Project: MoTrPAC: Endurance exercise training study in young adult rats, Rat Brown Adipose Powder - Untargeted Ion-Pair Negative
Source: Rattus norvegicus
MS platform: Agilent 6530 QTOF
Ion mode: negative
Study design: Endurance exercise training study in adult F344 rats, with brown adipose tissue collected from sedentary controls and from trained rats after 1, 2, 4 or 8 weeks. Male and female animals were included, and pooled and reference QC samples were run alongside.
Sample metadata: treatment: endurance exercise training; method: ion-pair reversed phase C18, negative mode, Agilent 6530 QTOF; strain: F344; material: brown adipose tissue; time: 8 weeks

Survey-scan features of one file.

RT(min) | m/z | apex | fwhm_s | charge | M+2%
5.09 | 434.952 | 3.0e3 | 49 | - | -
5.10 | 207.967 | 2.4e3 | 39 | - | -
5.10 | 607.907 | 2.3e3 | 29 | - | -
5.14 | 347.946 | 5.8e3 | 53 | - | -
5.14 | 611.924 | 2.2e3 | 49 | - | -
5.15 | 576.938 | 2.5e3 | 49 | - | -
5.15 | 538.998 | 2.3e3 | 11 | - | -
5.17 | 525.004 | 3.4e3 | 6 | 1 | -
5.17 | 463.023 | 3.0e3 | 9 | - | -
5.19 | 447.061 | 4.8e3 | 14 | 1 | -
5.19 | 531.978 | 2.4e3 | 32 | - | -
5.22 | 274.104 | 2.2e3 | 5 | - | -
5.27 | 199.852 | 2.7e3 | 22 | - | -
5.27 | 534.928 | 2.3e3 | 32 | - | -
5.27 | 373.991 | 2.2e3 | 41 | - | -
5.27 | 566.960 | 2.2e3 | 12 | 1 | -
5.29 | 365.919 | 8.7e3 | 57 | - | -
5.29 | 543.021 | 5.7e3 | 8 | 1 | -
5.29 | 455.994 | 3.2e3 | 71 | - | -
5.29 | 560.993 | 2.7e3 | 9 | - | -
5.29 | 579.971 | 2.3e3 | 11 | - | -
5.30 | 467.035 | 8.9e3 | 9 | 1 | -
5.30 | 267.935 | 7.0e3 | 52 | - | -
5.30 | 891.113 | 5.2e3 | 6 | 1 | -
5.30 | 593.950 | 2.6e3 | 16 | - | -
5.30 | 558.980 | 2.2e3 | 7 | - | -
5.32 | 544.979 | 8.2e3 | 9 | 1 | 19
5.32 | 557.985 | 4.1e3 | 9 | - | -
5.32 | 449.917 | 3.0e3 | 48 | - | -
5.32 | 549.037 | 2.6e3 | 9 | - | -
5.32 | 498.984 | 2.6e3 | 57 | - | -
5.32 | 625.024 | 2.5e3 | 9 | - | -
5.32 | 492.946 | 2.3e3 | 11 | - | -
5.34 | 251.974 | 4.2e3 | 36 | - | -
5.34 | 353.963 | 2.4e3 | 69 | - | -
5.34 | 225.925 | 2.4e3 | 22 | - | -
5.34 | 532.924 | 2.1e3 | 40 | - | -
5.35 | 679.194 | 4.9e3 | 6 | 1 | -
5.35 | 531.919 | 2.6e3 | 47 | - | -
5.35 | 505.935 | 2.3e3 | 50 | - | -
5.35 | 580.985 | 2.2e3 | 61 | - | -
5.37 | 415.980 | 3.2e3 | 34 | - | -
5.37 | 340.995 | 2.8e3 | 26 | - | -
5.39 | 504.935 | 3.0e3 | 50 | - | -
5.39 | 497.065 | 2.3e3 | 4 | - | -
5.39 | 513.031 | 2.2e3 | 4 | - | -
5.39 | 779.121 | 2.1e3 | 6 | - | -
5.39 | 445.992 | 2.1e3 | 6 | - | -
5.39 | 366.923 | 2.1e3 | 25 | - | -
5.40 | 415.062 | 5.9e3 | 6 | - | -
5.40 | 432.985 | 4.8e3 | 5 | - | -
5.40 | 491.049 | 3.3e3 | 6 | - | -
5.40 | 472.979 | 2.3e3 | 7 | - | -
5.40 | 331.981 | 2.3e3 | 53 | - | -
5.40 | 527.920 | 2.2e3 | 10 | - | -
5.40 | 480.883 | 2.1e3 | 34 | - | -
5.45 | 135.030 | 6.5e3 | 7 | - | -
5.45 | 375.020 | 3.1e3 | 9 | - | -
5.45 | 293.017 | 2.9e3 | 10 | - | -
5.45 | 247.964 | 2.6e3 | 5 | - | -
5.45 | 293.047 | 2.3e3 | 5 | - | -
5.45 | 232.996 | 2.2e3 | 5 | - | -
5.47 | 241.012 | 4.5e3 | 5 | - | -
5.47 | 329.967 | 2.5e3 | 7 | - | -
5.47 | 436.959 | 2.3e3 | 6 | - | -
5.47 | 445.914 | 2.1e3 | 21 | 1 | -
5.50 | 289.883 | 3.2e3 | 11 | - | -
5.50 | 491.964 | 2.6e3 | 51 | - | -
5.52 | 363.921 | 3.2e3 | 15 | - | -
5.52 | 201.958 | 2.6e3 | 30 | - | -
5.54 | 492.962 | 2.3e3 | 6 | - | -
5.55 | 453.010 | 4.2e3 | 6 | - | -
5.55 | 422.932 | 4.1e3 | 45 | 1 | -
5.55 | 467.973 | 3.6e3 | 8 | - | -
5.55 | 412.955 | 3.1e3 | 5 | - | -
5.55 | 561.930 | 2.5e3 | 5 | - | -
5.55 | 443.890 | 2.2e3 | 7 | - | -
5.55 | 503.942 | 2.2e3 | 12 | - | -
5.55 | 585.945 | 2.2e3 | 14 | - | -
5.57 | 388.979 | 1.0e4 | 6 | - | -
5.57 | 445.991 | 9.2e3 | 6 | 1 | -
5.57 | 599.995 | 9.1e3 | 4 | - | -
5.57 | 371.006 | 6.3e3 | 6 | - | -
5.57 | 431.029 | 6.0e3 | 7 | - | -
5.57 | 385.972 | 5.6e3 | 5 | - | -
5.57 | 645.052 | 4.7e3 | 4 | - | -
5.57 | 403.982 | 4.4e3 | 5 | - | -
5.57 | 621.976 | 3.8e3 | 5 | - | -
5.57 | 437.044 | 3.7e3 | 5 | - | -
5.57 | 386.979 | 3.7e3 | 6 | - | -
5.57 | 668.989 | 3.6e3 | 5 | - | -
5.57 | 603.003 | 3.5e3 | 4 | - | -
5.57 | 865.093 | 3.3e3 | 4 | - | -
5.57 | 859.076 | 2.9e3 | 4 | - | -
5.57 | 667.034 | 2.9e3 | 4 | - | -
5.57 | 355.961 | 2.7e3 | 4 | - | -
5.57 | 651.067 | 2.6e3 | 4 | - | -
5.57 | 481.960 | 2.2e3 | 4 | - | -
5.59 | 102.976 | 7.5e3 | 6 | - | -
5.59 | 442.073 | 6.7e3 | 5 | - | -
